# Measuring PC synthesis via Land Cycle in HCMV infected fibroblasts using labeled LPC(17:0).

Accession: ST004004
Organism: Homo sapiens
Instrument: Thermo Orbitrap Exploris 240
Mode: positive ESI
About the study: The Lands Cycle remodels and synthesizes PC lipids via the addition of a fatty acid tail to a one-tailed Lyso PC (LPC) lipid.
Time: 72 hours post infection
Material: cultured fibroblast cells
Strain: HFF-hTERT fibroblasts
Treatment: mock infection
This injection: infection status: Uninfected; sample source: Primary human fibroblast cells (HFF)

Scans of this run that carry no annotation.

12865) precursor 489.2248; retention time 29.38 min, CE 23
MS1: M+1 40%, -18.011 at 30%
(70.061, 5)
(84.904, 6)
(121.844, 6)
(140.945, 5)
(190.071, 6)
(231.832, 6)
(248.208, 5)
(439.520, 5)
(489.225, 100)

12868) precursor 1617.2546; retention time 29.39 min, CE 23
(155.788, 97)
(174.118, 99)
(178.225, 100)
(233.794, 98)
(265.997, 99)
(380.735, 99)

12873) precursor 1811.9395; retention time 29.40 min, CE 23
(161.651, 75)
(175.621, 85)
(200.707, 84)
(221.660, 80)
(256.337, 84)
(304.305, 89)
(368.408, 98)
(429.618, 88)
(445.145, 79)
(454.519, 86)
(1007.544, 100)

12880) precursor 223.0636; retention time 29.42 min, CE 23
(69.970, 14)
(149.003, 16)
(202.078, 100)
(223.064, 96)

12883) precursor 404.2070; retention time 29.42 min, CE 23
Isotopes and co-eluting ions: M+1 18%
(50.928, 16)
(69.955, 16)
(92.091, 17)
(124.919, 14)
(159.864, 17)
(185.126, 17)
(202.078, 100)
(203.083, 16)
(206.107, 14)
(222.014, 16)
(317.907, 16)
(386.345, 14)
(401.745, 17)

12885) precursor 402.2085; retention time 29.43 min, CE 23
(202.078, 100)
(228.959, 39)
(228.971, 46)
(352.987, 23)

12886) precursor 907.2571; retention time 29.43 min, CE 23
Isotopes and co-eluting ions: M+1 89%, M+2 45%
(105.945, 19)
(107.967, 24)
(202.078, 100)
(355.069, 22)
(431.090, 18)
(859.109, 18)

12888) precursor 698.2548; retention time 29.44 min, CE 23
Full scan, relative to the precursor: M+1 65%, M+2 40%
(202.078, 100)
(239.095, 21)
(316.044, 17)
(333.028, 17)
(391.410, 17)
(411.188, 16)
(500.763, 17)
(534.095, 16)
(594.236, 17)

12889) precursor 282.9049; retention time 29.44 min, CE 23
(88.978, 21)
(122.880, 19)
(164.189, 19)
(202.078, 100)
(203.081, 23)
(263.829, 20)

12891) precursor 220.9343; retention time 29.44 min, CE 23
(90.977, 98)
(202.078, 100)

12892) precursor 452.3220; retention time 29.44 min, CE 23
(50.912, 19)
(134.028, 18)
(176.088, 18)
(202.078, 100)

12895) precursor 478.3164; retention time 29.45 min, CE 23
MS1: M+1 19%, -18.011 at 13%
(97.864, 82)
(314.729, 83)
(360.404, 100)
(385.772, 77)

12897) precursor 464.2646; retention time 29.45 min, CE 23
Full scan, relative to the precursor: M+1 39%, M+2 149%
(70.093, 87)
(81.029, 82)
(88.978, 100)
(100.051, 96)
(119.099, 83)
(148.902, 89)
(324.145, 85)
(325.232, 95)

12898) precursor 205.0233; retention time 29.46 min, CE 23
(71.070, 10)
(88.978, 18)
(138.123, 8)
(160.957, 9)
(180.164, 9)
(205.023, 100)

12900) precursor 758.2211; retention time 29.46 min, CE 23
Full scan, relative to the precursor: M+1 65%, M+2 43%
(80.948, 8)
(109.047, 5)
(149.045, 9)
(167.056, 10)
(187.897, 5)
(189.957, 5)
(221.085, 22)
(225.044, 7)
(239.096, 18)
(243.736, 5)
(281.051, 35)
(295.103, 8)
(299.062, 100)
(355.069, 46)
(359.029, 36)
(415.037, 46)
(429.089, 60)
(503.107, 51)
(664.953, 5)
(681.762, 5)
(758.218, 6)

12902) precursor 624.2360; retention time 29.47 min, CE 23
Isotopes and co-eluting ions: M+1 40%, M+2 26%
(83.984, 70)
(168.002, 91)
(194.953, 84)
(197.226, 68)
(221.280, 78)
(228.970, 100)
(354.067, 68)
(432.200, 76)
(491.777, 81)
(508.576, 87)

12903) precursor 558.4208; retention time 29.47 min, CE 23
(78.005, 76)
(104.976, 100)
(198.148, 88)
(214.252, 84)
(402.349, 83)
(507.876, 82)
(536.665, 100)

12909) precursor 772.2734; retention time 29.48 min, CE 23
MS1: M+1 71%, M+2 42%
(80.948, 54)
(170.989, 43)
(202.089, 100)
(488.567, 51)
(543.312, 45)
(595.491, 47)
(595.549, 47)
(731.919, 47)

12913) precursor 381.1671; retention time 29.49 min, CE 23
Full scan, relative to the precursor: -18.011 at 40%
(51.909, 6)
(53.903, 7)
(59.904, 6)
(178.931, 6)
(201.916, 7)
(202.089, 11)
(228.969, 7)
(381.167, 100)

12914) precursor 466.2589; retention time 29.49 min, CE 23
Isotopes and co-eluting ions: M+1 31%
(65.999, 100)
(67.061, 96)
(88.978, 100)

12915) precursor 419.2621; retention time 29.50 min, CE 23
(62.020, 69)
(124.097, 60)
(157.188, 66)
(159.156, 81)
(170.168, 73)
(171.996, 76)
(174.201, 72)
(228.968, 100)
(234.790, 73)
(324.785, 81)
(410.335, 74)

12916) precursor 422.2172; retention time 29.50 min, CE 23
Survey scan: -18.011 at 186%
(202.089, 100)
(219.827, 47)
(279.289, 46)
(308.292, 52)

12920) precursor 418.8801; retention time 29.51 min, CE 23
(61.942, 90)
(61.944, 84)
(87.061, 100)
(113.090, 83)
(144.921, 90)
(156.076, 95)
(172.914, 85)
(297.227, 97)
(304.937, 85)
(360.662, 88)
(394.367, 93)

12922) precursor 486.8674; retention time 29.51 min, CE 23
(56.743, 95)
(64.974, 90)
(95.220, 90)
(109.540, 93)
(149.802, 85)
(153.632, 99)
(220.639, 100)

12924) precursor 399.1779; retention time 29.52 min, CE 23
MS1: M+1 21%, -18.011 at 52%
(142.113, 2)
(228.972, 3)
(394.327, 2)
(399.178, 100)

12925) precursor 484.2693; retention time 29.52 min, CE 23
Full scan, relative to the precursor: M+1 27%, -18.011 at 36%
(57.004, 28)
(61.058, 35)
(73.053, 31)
(80.983, 38)
(209.162, 33)
(254.856, 39)
(276.167, 46)
(374.137, 36)
(451.971, 39)
(484.276, 100)

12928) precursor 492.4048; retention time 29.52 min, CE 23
(55.045, 71)
(65.060, 76)
(65.978, 70)
(76.093, 82)
(287.795, 78)
(457.161, 100)

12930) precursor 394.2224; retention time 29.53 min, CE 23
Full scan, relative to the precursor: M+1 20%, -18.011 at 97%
(72.043, 77)
(88.978, 100)
(95.926, 75)
(103.929, 79)
(115.884, 79)
(117.085, 76)
(185.130, 75)
(212.785, 83)
(237.277, 72)
(251.105, 71)
(268.975, 73)
(294.904, 67)
(349.138, 81)

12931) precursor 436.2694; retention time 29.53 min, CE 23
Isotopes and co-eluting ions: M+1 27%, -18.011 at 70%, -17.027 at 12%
(70.025, 82)
(73.022, 72)
(101.857, 78)
(109.096, 84)
(126.919, 77)
(163.072, 79)
(176.182, 96)
(236.771, 89)
(340.836, 91)
(352.009, 100)
(354.291, 83)

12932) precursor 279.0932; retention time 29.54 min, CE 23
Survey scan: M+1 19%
(98.072, 5)
(114.973, 5)
(118.984, 5)
(120.076, 6)
(155.806, 6)
(161.068, 6)
(228.962, 24)
(279.093, 100)

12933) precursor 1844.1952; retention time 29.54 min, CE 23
(206.043, 38)
(228.959, 94)
(228.974, 100)
(236.614, 37)
(253.039, 43)
(265.927, 36)
(330.144, 38)
(595.752, 39)
(1160.703, 42)
(1693.521, 42)
(1705.677, 48)

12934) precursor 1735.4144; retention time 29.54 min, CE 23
(182.541, 61)
(240.464, 69)
(277.416, 64)
(310.951, 64)
(351.855, 63)
(351.884, 65)
(405.911, 78)
(424.078, 65)
(449.414, 72)
(636.844, 71)
(824.709, 63)
(847.993, 72)
(1368.598, 100)

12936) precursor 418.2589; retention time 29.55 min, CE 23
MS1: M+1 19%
(75.042, 81)
(88.978, 100)
(135.099, 72)
(195.976, 94)
(368.009, 75)

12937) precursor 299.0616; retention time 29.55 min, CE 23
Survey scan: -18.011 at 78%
(54.019, 59)
(225.127, 100)
(280.809, 66)

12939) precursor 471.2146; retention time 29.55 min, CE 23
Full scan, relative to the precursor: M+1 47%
(51.006, 21)
(88.978, 29)
(97.097, 21)
(197.140, 21)
(202.089, 38)
(228.962, 99)
(250.985, 19)
(340.106, 19)
(471.214, 100)

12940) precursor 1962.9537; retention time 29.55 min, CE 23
(150.092, 70)
(202.089, 100)
(301.761, 74)
(342.860, 69)
(371.453, 74)
(472.313, 77)
(474.437, 79)
(494.298, 84)
(715.592, 85)
(987.016, 75)
(1035.971, 84)
(1291.583, 84)
(1636.565, 84)
(1801.158, 72)

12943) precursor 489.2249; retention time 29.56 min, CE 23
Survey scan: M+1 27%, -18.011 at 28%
(110.890, 6)
(115.002, 5)
(115.840, 5)
(309.087, 7)
(331.673, 6)
(387.796, 7)
(481.818, 6)
(489.224, 100)

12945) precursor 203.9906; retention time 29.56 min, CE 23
(50.684, 21)
(53.486, 19)
(62.341, 17)
(67.618, 17)
(81.461, 17)
(94.509, 17)
(109.330, 16)
(159.637, 19)
(165.541, 17)
(203.991, 100)

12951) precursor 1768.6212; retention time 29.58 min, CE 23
(150.943, 47)
(228.971, 100)
(928.047, 59)

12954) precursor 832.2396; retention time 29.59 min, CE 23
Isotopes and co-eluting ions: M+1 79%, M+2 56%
(109.930, 9)
(133.023, 8)
(181.026, 10)
(202.089, 18)
(203.071, 9)
(221.085, 12)
(228.965, 14)
(239.095, 18)
(281.051, 13)
(299.062, 27)
(337.705, 8)
(355.070, 100)
(359.028, 13)
(415.037, 13)
(429.088, 24)

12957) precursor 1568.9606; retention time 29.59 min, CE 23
(160.424, 24)
(189.777, 24)
(209.077, 23)
(228.971, 100)
(270.790, 26)
(499.737, 25)
(572.327, 24)
(1126.934, 25)
(1325.660, 27)

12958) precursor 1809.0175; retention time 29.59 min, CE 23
(176.212, 100)
(184.496, 85)
(206.108, 94)
(226.134, 96)
(272.705, 91)
(427.614, 86)
(444.687, 85)
(449.368, 92)
(681.099, 97)
(1013.720, 91)

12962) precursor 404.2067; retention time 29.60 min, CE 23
(64.852, 49)
(65.461, 49)
(65.543, 46)
(67.134, 47)
(88.978, 57)
(202.090, 100)

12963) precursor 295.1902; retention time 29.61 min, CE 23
(59.946, 50)
(90.097, 56)
(202.066, 100)
(250.298, 62)

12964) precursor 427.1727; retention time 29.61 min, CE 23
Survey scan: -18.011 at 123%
(63.017, 24)
(72.076, 26)
(169.028, 25)
(282.044, 25)
(427.173, 100)

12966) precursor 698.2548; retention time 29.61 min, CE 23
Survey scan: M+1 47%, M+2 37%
(115.918, 48)
(146.900, 49)
(146.910, 44)
(202.090, 100)
(216.042, 47)
(260.857, 51)
(295.102, 60)
(408.102, 46)
(690.485, 54)

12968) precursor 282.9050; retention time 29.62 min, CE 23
(50.168, 87)
(51.776, 79)
(51.779, 85)
(58.833, 80)
(87.625, 87)
(101.955, 100)
(152.279, 86)
(171.711, 81)
(221.577, 77)

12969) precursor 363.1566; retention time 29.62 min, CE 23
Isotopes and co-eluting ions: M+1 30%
(56.982, 16)
(85.090, 15)
(103.113, 16)
(202.090, 31)
(204.135, 13)
(228.971, 19)
(233.054, 20)
(299.087, 15)
(333.185, 15)
(363.157, 100)

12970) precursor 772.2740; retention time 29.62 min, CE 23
(129.067, 96)
(172.853, 95)
(188.065, 100)
(206.226, 100)

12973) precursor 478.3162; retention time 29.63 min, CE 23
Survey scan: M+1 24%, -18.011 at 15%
(61.985, 48)
(189.194, 55)
(199.993, 48)
(202.090, 100)

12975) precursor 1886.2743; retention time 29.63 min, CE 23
(180.835, 24)
(185.718, 28)
(189.717, 24)
(199.610, 25)
(228.970, 100)
(231.729, 27)
(244.358, 28)
(307.222, 24)
(312.637, 25)
(502.721, 24)
(675.151, 30)
(827.358, 25)
(1012.055, 32)
(1790.399, 30)

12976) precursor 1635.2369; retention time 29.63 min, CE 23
(163.590, 97)
(206.145, 100)
(360.649, 77)
(969.839, 100)
(990.410, 80)

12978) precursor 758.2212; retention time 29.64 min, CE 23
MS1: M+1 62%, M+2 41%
(80.948, 6)
(88.978, 7)
(149.045, 13)
(167.056, 8)
(194.848, 5)
(202.089, 8)
(221.085, 21)
(225.042, 7)
(228.968, 7)
(239.095, 16)
(281.050, 41)
(295.103, 9)
(299.062, 100)
(341.018, 17)
(355.070, 52)
(359.028, 42)
(361.704, 7)
(395.475, 6)
(415.036, 49)
(429.088, 61)
(503.107, 59)
(507.814, 6)

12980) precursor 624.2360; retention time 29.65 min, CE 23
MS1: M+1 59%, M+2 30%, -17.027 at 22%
(160.196, 96)
(200.946, 77)
(221.924, 84)
(224.986, 75)
(272.320, 91)
(329.061, 81)
(458.499, 89)
(617.318, 100)

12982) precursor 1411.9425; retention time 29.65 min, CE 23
(189.813, 83)
(202.892, 75)
(280.037, 78)
(855.382, 92)
(943.331, 85)
(952.296, 100)

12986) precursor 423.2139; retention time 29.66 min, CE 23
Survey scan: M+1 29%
(68.916, 6)
(129.140, 6)
(130.154, 6)
(182.928, 5)
(202.089, 10)
(228.961, 7)
(228.976, 7)
(241.975, 6)
(310.984, 5)
(423.214, 100)

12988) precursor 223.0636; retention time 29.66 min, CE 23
(126.947, 14)
(130.143, 16)
(168.801, 17)
(186.209, 16)
(202.078, 93)
(207.033, 17)
(223.063, 100)

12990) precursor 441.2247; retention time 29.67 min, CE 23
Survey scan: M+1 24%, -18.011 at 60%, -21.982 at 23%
(107.073, 3)
(121.009, 3)
(202.078, 20)
(216.748, 4)
(268.038, 3)
(331.380, 3)
(410.079, 3)
(441.224, 100)

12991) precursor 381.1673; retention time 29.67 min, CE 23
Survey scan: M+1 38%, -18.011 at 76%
(100.953, 6)
(108.093, 6)
(142.845, 6)
(168.162, 5)
(170.102, 7)
(182.130, 6)
(202.078, 39)
(228.967, 8)
(349.763, 7)
(381.167, 100)

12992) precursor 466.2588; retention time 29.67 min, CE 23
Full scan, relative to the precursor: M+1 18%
(55.003, 18)
(57.953, 19)
(118.050, 19)
(202.078, 100)
(228.966, 32)
(434.138, 21)

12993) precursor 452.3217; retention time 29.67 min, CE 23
(72.894, 17)
(95.105, 18)
(98.871, 21)
(135.958, 16)
(202.078, 100)

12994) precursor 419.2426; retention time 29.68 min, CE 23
(50.910, 16)
(56.947, 16)
(65.974, 17)
(93.054, 17)
(138.989, 16)
(201.761, 18)
(202.078, 100)
(224.034, 16)
(344.069, 16)

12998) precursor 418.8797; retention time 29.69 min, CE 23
(88.978, 24)
(109.875, 19)
(202.078, 100)
(346.697, 20)
